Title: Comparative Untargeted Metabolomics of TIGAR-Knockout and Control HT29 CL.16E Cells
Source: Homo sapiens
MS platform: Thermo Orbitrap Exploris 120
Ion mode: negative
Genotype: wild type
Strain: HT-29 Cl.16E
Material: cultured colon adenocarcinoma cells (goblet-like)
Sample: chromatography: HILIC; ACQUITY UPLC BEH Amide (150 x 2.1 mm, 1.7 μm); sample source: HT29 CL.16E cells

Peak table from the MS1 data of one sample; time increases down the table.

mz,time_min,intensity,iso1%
495.9981,3.68,1.1e6,49
490.9656,3.68,7.9e5,-
488.9691,3.68,7.9e5,-
488.0913,3.68,6.9e5,-
171.0412,3.68,5.9e5,-
155.0284,3.68,5.6e5,-
313.1407,3.68,4.4e5,-
227.0674,3.68,5.0e6,-
177.0405,3.68,2.9e6,-
371.1043,3.68,1.8e6,-
116.0506,3.68,1.7e6,-
272.0348,3.68,1.5e6,-
342.0774,3.68,1.1e6,-
325.1844,3.68,1.0e6,-
274.0505,3.68,9.5e5,-
208.9347,3.68,8.2e5,-
226.0277,3.68,5.4e5,-
658.0228,3.68,5.1e5,-
288.1202,3.68,4.6e6,-
137.0164,3.68,3.2e6,14
652.0326,3.68,2.2e6,37
149.0456,3.68,2.2e6,-
125.0164,3.68,2.0e6,-
452.9923,3.68,1.7e6,-
321.0643,3.68,1.4e6,-
435.0284,3.68,1.2e6,-
257.9885,3.68,1.1e6,-
422.0550,3.68,1.0e6,-
352.0274,3.68,1.0e6,-
274.0698,3.68,9.6e5,-
99.0088,3.68,9.2e5,-
144.9674,3.68,5.2e5,-
162.9580,3.69,4.6e6,-
198.0376,3.69,4.2e6,-
198.0267,3.69,3.7e6,-
137.9406,3.69,1.6e6,-
100.9337,3.69,1.2e6,-
127.0135,3.69,1.1e6,-
198.0423,3.69,9.9e5,-
307.9744,3.69,8.1e5,-
469.1414,3.69,6.5e5,-
196.0173,3.69,6.4e5,-
96.9772,3.69,5.7e5,-
127.0514,3.69,5.3e5,-
295.0856,3.69,4.9e5,-
72.9931,3.69,3.0e6,-
213.0172,3.69,2.9e6,-
134.0473,3.69,2.7e6,-
255.9915,3.69,1.7e6,-
232.9248,3.69,1.1e6,-
195.0510,3.69,7.5e5,-
215.0141,3.69,7.1e5,-
268.1303,3.69,6.0e5,-
196.9944,3.69,5.2e5,-
296.1254,3.69,4.6e5,-
92.9280,3.69,4.6e5,-
239.1038,3.69,4.5e5,-
141.0306,3.69,4.3e5,-
177.0405,3.70,4.4e6,9
258.0555,3.70,3.7e6,-
398.1040,3.70,3.6e6,14
198.0280,3.70,3.5e6,-
210.0328,3.70,3.5e6,17
245.0780,3.70,2.7e6,14
332.0924,3.70,2.7e6,20
87.0088,3.70,2.2e6,-
261.0552,3.70,1.9e6,-
212.0678,3.70,1.5e6,-
310.1410,3.70,1.4e6,-
159.0299,3.70,1.3e6,-
309.1013,3.70,1.2e6,-
119.0350,3.70,1.1e6,-
215.0674,3.70,1.0e6,-
259.0395,3.70,1.0e6,-
449.0806,3.70,9.7e5,-
240.0224,3.70,9.7e5,-
300.0677,3.70,9.2e5,-
252.0184,3.70,8.5e5,-
314.0834,3.70,7.9e5,-
99.0088,3.70,7.7e5,-
335.0805,3.70,7.4e5,-
129.0194,3.70,7.2e5,-
423.0485,3.70,7.2e5,-
103.9990,3.70,7.0e5,-
194.0571,3.70,6.7e5,-
398.1232,3.70,6.1e5,-
309.0432,3.70,5.8e5,-
434.1042,3.70,5.5e5,-
255.0875,3.70,5.0e5,-
363.0959,3.70,4.7e5,-
151.0514,3.70,4.5e5,-
534.1679,3.70,4.3e5,-
376.0800,3.70,3.1e6,19
238.0253,3.70,2.4e6,-
339.1994,3.70,1.5e6,-
425.1231,3.70,1.4e6,-
371.9974,3.70,1.3e6,-
348.1327,3.70,7.7e5,-
561.1681,3.70,7.5e5,-
319.0162,3.70,7.4e5,-
277.0962,3.70,6.2e5,-
141.0194,3.70,6.1e5,-
262.0505,3.70,5.3e5,-
168.9925,3.70,5.1e5,-
147.0299,3.70,5.1e5,-
157.0619,3.70,4.9e5,-
357.0772,3.70,4.7e5,-
344.0747,3.70,4.5e5,-
363.1112,3.70,4.3e5,-
437.0255,3.71,8.2e5,-
252.0627,3.71,7.9e5,-
640.0762,3.71,5.8e5,-
642.0737,3.71,5.6e5,-
224.0929,3.71,5.3e5,-
505.1415,3.71,5.2e5,-
463.1303,3.71,4.8e5,-
337.3114,3.71,4.8e5,-
358.0695,3.71,4.8e5,-
358.1090,3.71,4.3e5,-
111.0200,3.71,4.9e6,-
198.0405,3.71,1.4e6,-
226.0834,3.71,1.2e6,-
373.1013,3.71,5.9e5,-
228.0708,3.71,5.6e5,-
155.0285,3.71,4.8e5,-
97.0407,3.71,4.6e5,-
155.0463,3.71,4.5e5,-
169.0256,3.71,4.4e5,-
240.0281,3.71,4.3e5,-
303.0673,3.71,4.3e5,-
287.0522,3.72,4.9e6,9
304.0722,3.72,1.6e6,-
221.0668,3.72,1.2e6,-
270.0733,3.72,9.1e5,-
243.0623,3.72,9.0e5,-
209.0569,3.72,8.0e5,-
244.0940,3.72,6.4e5,-
373.9945,3.72,6.3e5,-
122.9758,3.72,5.2e5,-
130.0147,3.72,4.7e5,-
267.0543,3.72,4.6e5,-
322.1410,3.72,4.6e5,-
275.0623,3.72,4.6e5,-
155.0827,3.72,4.3e5,-
162.0422,3.72,4.3e6,9
305.0563,3.72,2.1e6,-
159.0299,3.72,9.0e5,-
136.8917,3.72,6.4e5,-
95.9761,3.72,5.5e5,-
434.2142,3.72,5.4e5,-
168.0666,3.72,4.3e5,-
162.9579,3.72,4.8e6,-
154.9656,3.72,2.1e6,-
535.0810,3.72,7.1e5,-
254.0239,3.72,4.9e5,-
96.9601,3.72,4.7e5,-
214.0292,3.73,3.0e6,-
181.0812,3.73,4.9e5,-
259.0130,3.73,5.1e6,9
325.0381,3.73,1.6e6,-
355.1618,3.73,1.6e6,-
583.3336,3.73,4.8e5,-
164.9550,3.74,1.8e6,-
149.0357,3.74,1.7e6,-
113.0357,3.74,1.3e6,-
579.1300,3.74,8.3e5,-
331.0382,3.74,6.3e5,-
312.0298,3.74,5.8e5,-
510.0833,3.74,5.4e5,-
327.0349,3.74,4.8e5,-
180.0779,3.74,4.4e6,-
328.0239,3.74,1.0e6,-
152.5165,3.74,8.6e5,-
352.0565,3.74,4.6e5,-
295.0243,3.75,3.5e6,14
256.0398,3.75,1.6e6,14
112.0057,3.75,8.6e5,-
137.0721,3.75,6.2e5,-
279.0294,3.75,4.9e5,-
125.0357,3.75,2.2e6,-
242.0784,3.75,1.4e6,-
537.0845,3.75,1.2e6,-
153.0670,3.75,7.5e5,-
143.0463,3.75,7.3e5,-
250.0392,3.75,6.9e5,-
133.0143,3.75,6.7e5,-
181.0619,3.75,6.2e5,-
172.0252,3.75,5.6e5,-
139.0513,3.75,5.4e5,-
307.0383,3.75,5.1e5,-
246.0497,3.75,4.6e5,-
88.9880,3.75,4.6e5,-
580.1140,3.76,1.1e6,-
80.9651,3.76,6.9e5,-
318.1309,3.76,5.8e5,-
326.0221,3.76,7.2e5,-
333.0516,3.76,5.1e5,-
115.0098,3.76,4.9e5,-
112.9612,3.77,2.2e6,-
226.0551,3.77,1.7e6,13
258.1096,3.77,1.1e6,-
173.0568,3.77,7.5e5,-
308.0560,3.77,6.5e5,-
256.0593,3.77,6.8e5,-
128.0354,3.77,2.7e6,-
187.0724,3.77,9.8e5,-
484.7771,3.77,5.1e5,77
601.3279,3.78,1.5e6,34
334.0352,3.78,1.3e6,-
193.9860,3.78,1.2e6,-
538.0686,3.78,5.0e5,-
136.9646,3.79,1.2e6,-
218.1034,3.79,4.8e6,9
89.0244,3.81,2.1e6,-
157.0367,3.81,2.0e6,-
180.0779,3.81,1.1e6,-
171.0663,3.81,2.2e6,10
164.9550,3.81,1.8e6,-
185.0568,3.81,1.4e6,13
127.0765,3.81,7.8e5,-
239.9618,3.81,6.6e5,-
97.0044,3.81,4.4e5,-
504.0863,3.81,3.4e6,18
245.0238,3.81,6.3e5,-
252.0627,3.81,5.0e5,-
215.1038,3.81,4.8e5,-
142.0510,3.81,4.3e5,-
262.0933,3.82,6.5e5,-
298.0700,3.83,9.3e5,-
116.0353,3.83,6.2e5,-
242.0436,3.84,7.1e5,-
181.0062,3.85,4.0e6,-
89.0244,3.85,2.1e6,-
164.9550,3.85,1.6e6,-
212.0677,3.85,1.0e6,-
329.0063,3.85,9.3e5,10
95.9802,3.85,8.1e5,-
153.0085,3.86,1.1e6,-
74.0247,3.86,4.9e5,-
243.0276,3.86,8.8e5,-
540.0841,3.87,1.4e6,20
201.0332,3.87,1.2e6,-
256.0398,3.87,6.3e5,-
352.0450,3.87,4.7e6,11
134.0472,3.87,7.7e5,-
258.5474,3.87,5.5e5,-
110.0248,3.88,9.4e5,-
136.9646,3.88,5.0e5,-
128.0353,3.88,2.7e6,-
164.9550,3.88,1.9e6,-
516.0865,3.88,8.7e5,24
182.9676,3.88,7.3e5,-
193.9860,3.89,5.0e5,-
135.9451,3.89,1.5e6,-
185.0568,3.89,4.5e5,-
519.0861,3.90,2.5e6,13
215.0674,3.90,1.9e6,9
84.0454,3.90,4.4e5,-
259.0394,3.90,2.3e6,-
87.0087,3.90,1.3e6,-
329.0927,3.90,9.4e5,21
187.0976,3.90,1.4e6,8
158.0095,3.91,1.4e6,-
305.0330,3.91,5.4e5,-
183.9675,3.92,1.6e6,-
306.0435,3.92,4.5e5,-
164.9550,3.92,1.9e6,-
135.9451,3.92,1.4e6,-
515.1024,3.92,1.2e6,-
116.0353,3.92,7.0e5,-
115.0037,3.92,6.0e5,-
158.0095,3.93,1.4e6,-
114.0197,3.93,5.2e5,-
74.0247,3.93,4.8e5,-
110.0248,3.94,1.1e6,-
119.0170,3.95,5.1e6,-
157.0506,3.95,7.0e5,-
245.0432,3.95,1.3e6,-
306.0404,3.96,3.0e6,-
89.0244,3.96,1.6e6,-
345.0588,3.96,6.7e5,-
88.0404,3.96,6.1e5,-
273.0615,3.96,6.0e5,-
228.0279,3.97,1.5e6,-
327.0270,3.97,5.5e5,-
74.0247,3.97,4.7e5,-
112.9611,3.98,2.1e6,-
128.0353,3.98,2.2e6,-
194.9059,3.98,8.6e5,-
116.9286,3.98,8.5e5,-
172.9579,3.98,8.0e5,-
98.0247,3.99,5.5e5,-
95.9802,3.99,9.1e5,-
74.0247,3.99,4.4e5,-
164.0717,4.00,4.0e6,-
154.9474,4.00,8.9e5,-
289.0613,4.00,7.7e5,-
507.0860,4.00,7.3e5,22
183.0775,4.00,1.0e6,-
267.0736,4.00,9.4e5,-
180.0779,4.00,7.0e5,-
131.0350,4.00,4.7e5,-
239.0594,4.00,1.4e6,-
332.0923,4.00,1.1e6,17
128.0353,4.01,2.3e6,-
292.0610,4.01,1.5e6,-
288.0377,4.01,5.4e5,-
155.0826,4.01,4.8e5,-
149.0456,4.01,1.1e6,-
260.0473,4.01,8.0e5,-
200.0298,4.02,3.3e6,-
99.0087,4.02,6.7e5,-
79.9572,4.02,4.9e5,-
74.0247,4.02,4.4e5,-
521.1017,4.02,4.0e6,21
211.0013,4.02,3.7e6,-
147.0452,4.02,1.5e6,-
256.1555,4.03,6.6e5,20
160.0074,4.03,5.2e5,-
287.0344,4.03,4.6e6,-
79.9573,4.03,2.1e6,-
417.0751,4.03,9.3e5,-
273.0729,4.03,7.6e5,-
80.9651,4.03,6.1e5,-
125.0064,4.03,5.8e5,-
334.0353,4.03,5.6e5,-
98.0247,4.03,4.3e5,-
74.0247,4.04,4.4e5,-
119.0170,4.04,5.0e6,-
112.0516,4.04,1.3e6,-
185.9645,4.04,7.0e5,-
79.9573,4.05,4.0e6,-
388.1109,4.05,2.9e6,-
125.0068,4.05,1.6e6,-
241.0119,4.05,1.0e6,-
487.1422,4.05,5.2e5,-
1000.1109,4.06,6.0e5,-
203.0822,4.06,5.6e5,-
874.0952,4.06,4.0e6,-
381.1080,4.06,1.8e6,15
376.0321,4.06,8.4e5,-
244.0827,4.07,3.9e6,14
79.9573,4.07,3.7e6,-
771.0629,4.07,9.2e5,-
646.0481,4.07,7.4e5,-
396.0182,4.07,7.4e5,-
389.1121,4.07,6.2e5,-
999.1096,4.07,1.8e6,-
626.0611,4.07,1.4e6,13
876.0910,4.07,1.3e6,-
1001.1057,4.07,8.4e5,27
896.0770,4.07,6.7e5,-
389.1032,4.08,1.2e6,-
875.0967,4.08,1.0e6,-
154.0510,4.08,9.2e5,-
286.9780,4.08,7.5e5,-
122.9758,4.08,6.0e5,-
196.0251,4.08,4.3e5,-
521.0332,4.08,1.6e6,-
114.9582,4.09,7.5e5,-
414.0755,4.09,6.7e5,-
119.9761,4.10,7.7e5,-
125.0045,4.10,1.3e6,-
165.0669,4.10,4.7e5,-
646.1164,4.10,4.5e5,-
325.0890,4.11,3.5e6,14
80.9651,4.11,4.7e5,-
164.9549,4.11,2.2e6,-
195.0510,4.11,9.1e5,-
212.0751,4.11,7.4e5,-
212.0677,4.12,1.4e6,-
434.0971,4.12,7.9e5,-
213.0517,4.12,5.4e5,-
523.0969,4.12,4.5e5,-
460.1423,4.12,4.5e5,-
163.0248,4.13,9.5e5,-
262.0933,4.13,4.2e6,11
165.0193,4.13,1.0e6,-
194.9058,4.14,7.8e5,-
345.0587,4.14,4.4e5,-
93.0094,4.14,4.8e5,-
476.1171,4.14,4.8e5,-
98.0247,4.14,4.6e5,-
316.0974,4.15,1.1e6,11
146.0459,4.15,6.9e5,-
213.0170,4.16,3.9e6,-
101.0608,4.16,3.7e6,6
514.6729,4.16,1.4e6,49
231.0275,4.16,1.0e6,-
218.1034,4.16,9.6e5,-
129.0194,4.16,5.9e5,-
240.0184,4.17,9.9e5,-
515.1746,4.17,6.6e5,-
242.0783,4.17,5.6e5,-
100.0040,4.17,5.6e5,-
112.9611,4.18,2.1e6,-
296.0736,4.18,1.5e6,-
501.6651,4.18,1.7e6,51
134.8947,4.18,9.3e5,-
164.9550,4.18,2.0e6,-
